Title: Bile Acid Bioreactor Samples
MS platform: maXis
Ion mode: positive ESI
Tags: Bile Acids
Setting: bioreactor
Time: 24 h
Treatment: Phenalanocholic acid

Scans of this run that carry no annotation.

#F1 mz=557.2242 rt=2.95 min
245.114 999
173.127 336
244.132 207
246.117 169
211.145 132
230.114 120
169.097 113
136.078 108
120.080 107
283.146 95
148.062 91
183.148 89
217.126 82
392.182 79
201.118 67
247.073 67
213.123 64
555.339 55
156.077 54
247.115 49
554.315 47
155.115 43
489.225 42
316.159 39
357.206 37
203.108 37
129.106 37
213.084 36
263.148 36
475.182 36
227.185 35
217.083 34
231.114 34
311.143 34
233.123 33
329.193 33

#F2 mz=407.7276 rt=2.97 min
217.118 999
183.148 802
211.145 581
187.071 517
139.123 466
167.117 403
159.075 313
244.129 298
199.110 277
215.140 270
195.113 259
312.195 250
197.129 225
268.167 206
216.124 184
147.076 172
169.137 161
227.102 150
218.121 149
265.186 149
171.115 135
359.192 121
212.148 114
213.091 112
298.183 111
263.140 104
153.100 97
263.174 97
311.201 97
318.164 96
339.189 96
357.209 95
130.050 94
141.066 93
291.163 92
184.150 91

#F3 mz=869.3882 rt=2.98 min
522.221 999
324.152 544
635.303 500
670.341 396
671.332 291
607.309 265
437.240 261
636.305 241
348.179 219
230.114 218
227.102 179
672.322 179
850.390 157
409.236 156
523.216 150
296.160 127
438.241 122
556.262 120
393.174 114
217.081 113
195.113 110
244.131 106
455.243 103
851.380 99
552.257 95
428.215 94
217.117 90
653.325 89
330.165 88
347.193 80
608.307 78
229.162 73
297.127 71
680.358 69
296.104 68
312.191 67

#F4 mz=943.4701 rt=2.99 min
730.360 999
943.476 620
731.363 373
397.212 287
496.273 263
284.123 261
610.312 206
709.388 149
230.114 120
611.311 114
497.275 95
839.449 84
710.387 82
398.206 79
582.321 75
369.215 70
497.227 68
732.367 64
244.130 61
214.121 57
625.314 56
712.351 53
840.427 52
838.433 52
626.311 51
314.174 50
231.112 47
583.322 47
370.211 39
593.292 36
341.184 31
442.229 31
873.744 30
788.310 30
211.147 30
368.183 28

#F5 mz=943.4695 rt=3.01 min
730.360 999
943.470 996
397.211 361
731.367 295
709.378 230
230.110 206
496.278 190
497.238 155
284.129 154
610.315 143
625.326 126
838.423 105
398.210 98
369.216 85
732.381 80
926.455 66
311.170 65
186.122 62
244.136 62
211.149 61
626.307 54
700.304 53
229.148 51
925.458 50
231.117 49
329.187 48
694.316 48
712.348 47
179.090 43
326.206 43
414.194 42
611.315 41
710.398 41
744.317 40
627.347 40
215.141 39

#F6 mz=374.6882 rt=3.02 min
244.166 999
167.081 664
185.092 461
217.133 316
147.112 265
233.096 265
226.154 204
130.086 115
104.052 99
245.167 98
168.083 94
129.102 85
245.128 74
215.085 56
120.079 56
186.095 55
218.137 54
140.069 53
227.141 49
195.078 43
84.045 42
122.061 37
84.081 37
102.055 26
139.085 22
246.168 19
234.122 17
209.128 16
246.133 16
156.077 15
328.166 15
188.071 15
187.068 13
243.137 13
105.056 13
101.106 13

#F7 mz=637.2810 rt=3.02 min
314.171 999
350.171 736
185.092 384
217.085 335
217.119 312
226.117 300
244.128 211
341.182 203
183.151 187
355.166 187
253.116 183
472.244 177
351.170 153
169.098 130
86.097 120
315.184 117
157.096 116
245.126 115
230.116 104
213.159 100
358.195 98
189.087 96
259.096 96
288.117 94
270.112 94
195.113 93
245.088 93
156.078 91
110.064 90
181.096 88
246.119 87
258.107 87
229.153 82
139.088 80
141.102 78
212.073 78

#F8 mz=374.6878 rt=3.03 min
244.165 999
167.081 922
185.092 492
217.133 349
147.114 325
233.095 223
226.155 156
245.169 134
130.086 119
129.101 110
245.130 100
122.060 76
104.052 69
168.086 65
102.054 61
218.138 59
120.081 55
140.071 54
186.094 44
84.042 40
209.128 39
215.084 38
139.087 36
188.078 35
234.098 32
168.066 28
227.158 24
84.080 23
243.082 22
94.065 19
261.093 19
246.168 18
116.069 17
195.077 17
246.132 16
181.135 15

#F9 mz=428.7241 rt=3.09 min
215.139 999
284.124 170
186.124 128
229.154 125
185.167 122
216.141 110
155.081 80
127.087 70
148.060 58
195.114 55
139.122 46
167.117 45
213.123 43
397.207 42
128.106 38
86.095 35
256.129 35
369.215 35
169.096 31
272.163 30
285.129 29
169.134 27
185.128 26
168.122 24
187.106 24
157.134 20
120.079 20
102.056 19
183.149 18
214.121 18
130.050 18
255.134 17
196.118 17
186.167 16
110.070 15
247.131 15

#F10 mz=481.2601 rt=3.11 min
481.261 999
215.137 159
155.080 112
284.124 100
183.146 98
244.165 69
229.157 68
110.073 56
230.158 54
244.132 54
272.164 51
129.103 49
173.126 49
285.129 43
197.130 40
227.174 38
157.058 37
185.167 37
147.076 36
128.072 34
195.114 33
423.172 32
213.091 32
247.126 32
230.117 31
235.120 31
84.085 29
217.127 29
193.093 29
127.085 29
308.157 28
184.147 27
231.131 26
254.145 26
186.124 26
185.042 26

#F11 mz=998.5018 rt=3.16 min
998.508 999
684.350 444
474.211 281
685.348 196
263.139 167
230.110 165
314.168 141
229.154 121
656.367 82
427.261 79
341.181 75
476.252 71
686.355 71
360.177 63
244.134 57
363.179 54
475.216 52
983.468 52
473.322 51
524.299 51
377.084 51
245.131 49
421.153 49
592.264 49
546.161 48
334.151 47
246.134 46
328.123 46
510.321 46
617.272 46
627.250 46
884.716 46
548.284 45
392.144 44
446.214 44
887.458 44

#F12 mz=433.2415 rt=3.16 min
263.140 999
264.142 161
217.133 158
189.100 141
245.076 137
173.128 114
84.080 109
217.085 109
110.071 107
185.160 100
245.130 94
298.118 93
230.164 90
187.104 88
330.199 88
265.170 87
244.150 82
350.210 80
188.071 78
334.130 78
159.091 77
243.132 77
129.100 76
169.093 76
146.031 74
156.077 74
157.055 74
183.150 74
104.054 73
142.110 73
155.044 72
213.128 72
193.107 71
221.164 71
169.132 70
245.170 70

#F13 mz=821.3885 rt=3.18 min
245.114 999
489.233 527
279.131 365
229.155 351
230.113 350
819.427 206
523.249 204
244.130 189
493.245 174
737.348 150
217.128 144
314.175 138
216.126 138
249.127 138
246.115 131
341.190 125
261.124 109
358.176 104
560.253 101
234.132 100
490.246 96
263.140 94
251.141 92
315.152 90
332.156 90
213.089 89
767.365 89
229.121 87
803.364 83
320.181 77
288.164 77
333.144 72
375.180 71
247.081 70
641.149 69
326.180 65

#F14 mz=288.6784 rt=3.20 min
110.071 999
223.155 519
178.133 460
116.070 272
251.151 190
224.157 75
179.137 69
206.128 58
138.067 52
252.154 51
111.072 46
86.095 36
234.126 30
181.107 29
93.044 29
155.092 26
107.060 26
183.150 24
166.060 18
95.060 18
233.144 16
121.040 15
83.059 14
151.123 12
193.131 11
108.055 10
123.054 10
211.144 10

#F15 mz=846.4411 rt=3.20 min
230.113 999
563.302 378
533.296 306
329.183 267
564.313 240
464.237 192
599.329 138
316.185 115
500.263 111
617.339 105
244.130 104
212.104 97
482.246 87
581.319 79
828.434 75
528.284 71
792.408 71
351.164 68
434.217 67
527.278 66
352.159 65
534.299 62
333.150 62
243.136 62
545.283 59
229.155 54
446.229 52
314.174 51
387.170 50
829.445 50
213.117 48
436.237 47
846.439 47
136.075 47
576.338 47
762.404 47

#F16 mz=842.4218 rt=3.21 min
230.114 999
212.101 324
527.281 293
316.187 261
563.308 243
533.293 196
464.237 177
243.133 168
842.421 157
244.127 133
828.454 132
351.163 123
512.242 112
399.143 107
500.266 103
762.391 103
231.113 97
599.329 97
394.245 92
344.204 91
203.102 90
528.286 87
217.118 87
528.262 81
234.111 81
454.238 79
387.167 74
213.086 71
245.114 71
528.323 68
737.391 68
147.077 67
564.150 67
825.398 67
828.413 67
505.299 66

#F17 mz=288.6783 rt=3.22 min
110.071 999
223.155 506
178.134 386
116.070 205
251.150 174
111.074 63
224.157 61
206.131 51
138.066 48
179.135 41
252.151 31
95.061 29
193.132 24
86.096 21
234.123 21
155.092 19
93.044 18
166.059 18
181.111 15
183.147 14
233.138 13
83.061 11
117.076 11

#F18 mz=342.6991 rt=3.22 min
243.135 999
215.140 902
213.088 337
230.114 233
86.095 167
244.137 123
216.144 101
185.169 68
133.059 59
102.055 50
197.129 47
229.157 45
340.189 45
214.089 37
211.147 34
183.148 33
116.071 31
338.207 30
116.033 28
212.104 28
140.144 26
231.115 23
170.118 22
184.148 21
212.151 21
129.066 20
198.130 19
100.009 18
99.012 17
245.145 17
169.133 17
84.082 17
87.055 17
334.239 15
221.146 15
310.217 15

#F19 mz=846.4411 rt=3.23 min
230.113 999
563.310 314
533.289 266
229.154 178
792.420 161
203.104 154
472.186 134
184.077 129
244.132 125
500.260 116
351.165 112
581.324 112
332.152 109
329.181 107
455.280 97
231.114 94
464.247 93
262.111 88
369.166 85
846.454 85
617.357 80
843.442 70
564.299 68
217.119 65
194.118 63
330.185 60
434.229 60
227.108 58
613.308 58
360.211 58
215.135 57
310.221 55
390.176 55
545.293 55
762.403 55
599.326 53

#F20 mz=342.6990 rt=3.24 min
243.135 999
215.139 969
213.087 205
230.113 202
244.139 151
86.095 141
183.148 130
133.062 104
185.164 72
216.142 54
170.116 53
214.087 47
211.147 46
229.155 42
181.129 39
244.170 36
314.208 36
231.116 29
340.179 27
129.065 25
221.154 25
143.116 25
212.079 24
148.058 23
131.043 22
269.179 22
225.123 21
341.194 21
198.106 20
102.052 20
327.237 20
115.086 19
130.066 19
148.098 18
184.029 18
244.102 18

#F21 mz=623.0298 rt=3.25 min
623.032 999
540.007 791
477.988 339
558.017 310
393.967 193
455.987 144
475.998 130
413.979 93
415.971 86
541.012 85
289.947 68
331.955 65
351.958 59
457.985 58
244.128 41

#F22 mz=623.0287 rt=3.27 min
623.033 999
540.007 824
477.990 303
558.020 224
393.972 153
475.996 144
455.991 135
541.013 98
415.976 90
413.979 77
351.962 59
331.954 59
559.020 49
289.946 48
353.957 48
457.981 47
395.970 37
494.005 34

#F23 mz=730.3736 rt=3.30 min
514.290 999
284.125 609
245.119 551
515.291 499
230.113 410
316.148 339
397.208 337
730.384 266
217.133 213
488.272 209
215.138 197
375.238 175
472.237 165
357.165 154
489.237 148
358.217 138
147.076 137
486.275 135
197.131 134
380.219 134
317.151 120
392.180 113
398.209 110
169.133 107
243.136 104
359.204 104
369.211 104
186.123 101
187.103 100
120.081 97
342.213 97
203.101 94
231.179 94
285.132 94
504.211 91
229.118 90

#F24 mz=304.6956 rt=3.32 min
146.028 999
100.021 350
136.086 187
105.002 116
147.025 89
134.069 70
146.058 66
277.163 56
183.119 55
155.112 55
123.006 47
133.082 47
137.089 47
196.118 45
293.134 43
100.114 42
148.023 42
261.177 41
154.068 40
213.123 39
127.126 38
186.026 38
181.108 38
176.016 37
215.097 37
105.062 36
114.093 36
167.141 36
272.164 36

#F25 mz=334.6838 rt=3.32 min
201.123 999
212.103 478
229.155 406
167.082 311
156.102 305
184.108 292
141.103 166
309.146 154
195.077 145
202.127 123
86.096 110
183.111 89
183.148 88
213.107 70
229.121 61
264.136 50
230.154 44
239.139 43
88.041 42
125.071 41
150.057 39
132.101 38
157.105 38
168.084 33
326.167 33
153.068 32
138.089 29
185.108 29
307.174 27
267.137 27
96.080 26
166.088 25
310.151 25
142.087 24
308.157 24
240.145 23

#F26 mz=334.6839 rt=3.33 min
201.123 999
212.103 525
167.081 484
229.153 458
184.107 247
156.103 242
195.077 218
141.101 201
309.144 195
183.148 137
202.126 112
86.096 75
264.133 74
166.086 71
239.138 71
139.088 70
213.100 70
263.136 61
229.117 54
155.115 51
267.135 49
183.113 49
153.067 42
168.081 41
125.071 40
142.106 40
96.082 38
326.175 36
193.131 35
88.040 32
150.053 31
98.021 31
151.088 30
196.079 28
310.156 28
185.113 28

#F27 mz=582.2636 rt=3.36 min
230.114 999
229.155 260
215.136 232
197.127 223
186.122 205
217.080 196
385.244 180
310.214 121
534.221 120
272.162 118
244.129 107
367.231 85
231.120 85
116.067 84
185.092 83
213.088 78
213.122 74
254.148 73
212.104 71
169.130 68
397.213 67
214.088 57
216.140 55
368.243 54
419.184 53
234.110 52
86.098 51
155.088 50
226.150 49
110.068 48
385.163 48
201.138 46
223.154 44
314.165 44
454.165 43
136.073 43

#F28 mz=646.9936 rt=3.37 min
230.113 999
428.213 857
645.322 534
217.134 427
340.130 371
212.139 356
120.079 343
331.161 339
447.220 331
644.321 297
425.222 291
323.173 289
429.221 280
343.194 253
453.217 253
245.124 227
358.145 175
510.241 170
332.161 168
266.126 165
86.095 160
644.006 154
195.114 151
470.209 148
344.201 142
314.176 139
231.117 132
288.195 132
471.228 126
215.135 124
363.179 121
110.073 120
419.719 118
244.127 117
235.119 116
133.060 113

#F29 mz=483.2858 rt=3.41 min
215.140 999
216.143 157
183.148 153
211.144 130
308.194 65
230.115 64
86.095 61
409.244 55
316.188 50
116.070 46
212.109 43
365.214 43
391.235 41
155.082 36
228.135 36
312.200 34
440.247 32
284.121 30
309.201 29
294.176 29
422.247 28
217.146 27
303.164 25
101.073 24
244.131 24
258.149 24
185.077 23
169.131 22
481.257 22
272.173 21
397.226 20
146.064 19
359.200 19
167.116 19
100.025 19
336.166 19

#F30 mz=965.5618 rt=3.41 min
965.561 999
751.433 370
650.380 102
230.114 85
643.331 78
421.270 61
211.149 60
276.125 58
752.442 55
308.197 54
545.283 53
947.569 52
439.290 51
730.364 51
755.391 51
852.508 51
530.295 49
229.161 48
262.109 47
528.294 47
731.332 47
553.342 43
963.364 42
428.216 40
753.448 39
756.435 39
642.345 38
215.135 37
229.112 37
710.416 37
227.104 36
392.173 36
709.445 36
911.501 36
231.084 35
360.192 35

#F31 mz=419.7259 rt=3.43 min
230.113 999
337.222 457
183.149 422
155.081 376
217.132 370
245.127 267
213.086 244
252.132 230
399.203 186
365.218 166
133.060 98
240.168 85
231.114 62
120.082 60
400.209 57
197.127 57
253.138 54
218.139 52
302.149 42
371.206 41
338.220 40
366.225 40
169.133 40
349.187 38
184.151 32
127.086 32
241.177 31
246.130 30
195.113 30
224.133 29
214.094 28
232.115 27
285.192 27
258.131 25
130.051 23
342.179 22

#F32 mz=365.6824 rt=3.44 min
167.082 999
244.166 719
217.134 450
147.113 291
129.104 169
226.153 135
245.133 128
84.081 127
218.136 109
245.171 108
120.078 101
238.128 95
229.153 85
221.101 80
335.176 80
94.068 76
168.088 70
148.116 68
116.073 63
215.089 57
172.113 56
169.130 54
289.123 54
130.085 53
256.143 52
84.042 50
200.115 50
239.129 43
209.096 42
227.143 40
147.082 39
216.091 39
102.088 39
233.164 38
165.112 37
195.067 37

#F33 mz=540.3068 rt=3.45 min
215.139 999
200.139 659
228.133 125
216.143 107
183.113 93
316.186 71
308.197 65
201.143 58
537.304 57
409.244 55
155.120 42
230.113 35
391.236 33
538.306 31
325.186 26
141.102 22
331.162 22
217.140 19
183.149 19
519.287 18
126.093 17
86.098 17
440.252 17
326.208 16
422.239 16
309.199 15
493.276 14
426.271 14
211.144 14
418.237 14
229.143 13
280.204 13
523.286 13
171.110 13
417.745 13
427.257 13

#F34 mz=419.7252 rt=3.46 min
230.114 999
183.149 643
155.082 560
337.223 451
217.134 324
245.127 314
252.133 301
213.086 213
365.220 167
240.169 155
231.114 153
133.060 145
399.199 115
138.127 84
338.227 84
246.131 78
218.137 76
201.123 75
120.081 73
127.088 72
86.097 72
269.168 63
366.230 59
371.212 55
169.133 50
244.170 43
302.149 41
244.131 39
116.073 37
184.108 37
254.139 36
268.165 36
310.192 35
137.071 35
166.086 35
147.076 34

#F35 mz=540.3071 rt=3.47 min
215.139 999
200.139 708
228.133 151
216.142 132
308.197 113
201.142 96
316.187 95
537.300 81
409.248 63
155.117 56
183.114 49
391.236 36
141.102 35
230.113 32
519.287 31
309.200 31
325.191 31
427.253 31
86.095 30
312.190 28
195.113 27
426.268 26
417.746 25
538.306 25
183.149 24
326.206 23
229.139 21
523.284 21
509.313 19
493.277 19
199.108 19
294.179 18
212.105 18
155.080 17
171.108 17
331.163 17

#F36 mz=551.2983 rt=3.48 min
326.206 999
200.138 551
215.139 495
228.134 233
229.153 166
327.209 113
201.124 83
155.119 78
308.201 69
195.113 64
213.127 59
437.732 59
211.144 48
186.122 45
325.189 42
155.080 42
216.141 41
183.114 36
244.129 34
541.290 31
280.203 29
132.101 29
250.115 28
316.187 27
284.123 27
86.096 25
397.200 25
339.170 25
230.101 24
230.155 24
235.140 23
120.067 23
212.103 21
409.258 21
524.288 20
549.307 20

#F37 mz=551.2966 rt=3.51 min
326.209 999
200.140 373
215.139 286
229.155 200
247.112 98
327.212 97
228.132 89
216.139 86
201.123 66
213.123 60
437.737 57
244.131 54
308.200 48
248.118 48
325.186 43
155.084 42
195.111 37
155.119 37
537.305 34
173.133 34
245.112 33
284.123 32
181.099 31
183.115 31
549.294 29
230.155 27
230.121 27
249.115 25
229.116 24
316.184 24
116.071 24
496.262 22
169.140 22
184.075 21
397.204 20
159.092 20

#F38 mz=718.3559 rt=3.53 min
341.183 999
244.129 497
716.395 351
360.192 268
230.114 265
326.205 222
229.155 195
471.266 161
342.179 152
488.254 131
231.115 128
263.137 127
415.223 126
183.146 124
245.137 123
245.110 112
395.234 108
211.147 101
229.122 100
718.364 98
226.114 93
324.150 93
314.172 91
116.068 89
243.150 86
715.388 85
219.128 83
281.122 79
257.130 77
195.119 76
215.134 76
184.073 75
217.131 75
327.200 72
200.148 70
115.088 68

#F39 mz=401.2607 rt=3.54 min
133.086 999
89.060 777
177.113 673
183.147 181
87.042 174
131.068 156
102.069 144
227.177 134
175.095 124
221.137 124
229.152 119
227.131 103
244.131 103
239.168 102
201.122 94
130.046 92
217.098 90
283.172 88
205.092 85
116.073 78
265.162 78
212.104 76
180.127 72
146.026 71
226.157 67
299.123 67
141.065 65
222.137 64
279.063 61
133.030 59
147.084 59
132.017 58
211.090 58
339.047 58
312.023 57
324.154 57

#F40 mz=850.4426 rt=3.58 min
850.449 999
257.125 579
621.336 545
230.112 530
593.344 377
201.139 315
229.130 247
622.340 206
245.133 190
377.220 187
349.221 179
411.197 177
360.195 157
244.131 138
643.997 138
440.252 127
595.353 126
378.217 125
86.095 123
428.212 122
412.198 115
753.377 113
231.110 112
258.137 101
606.326 101
264.139 93
326.225 91
393.169 89
455.286 86
376.151 82
834.406 81
183.153 74
132.079 72
292.206 70
217.136 69
387.204 68
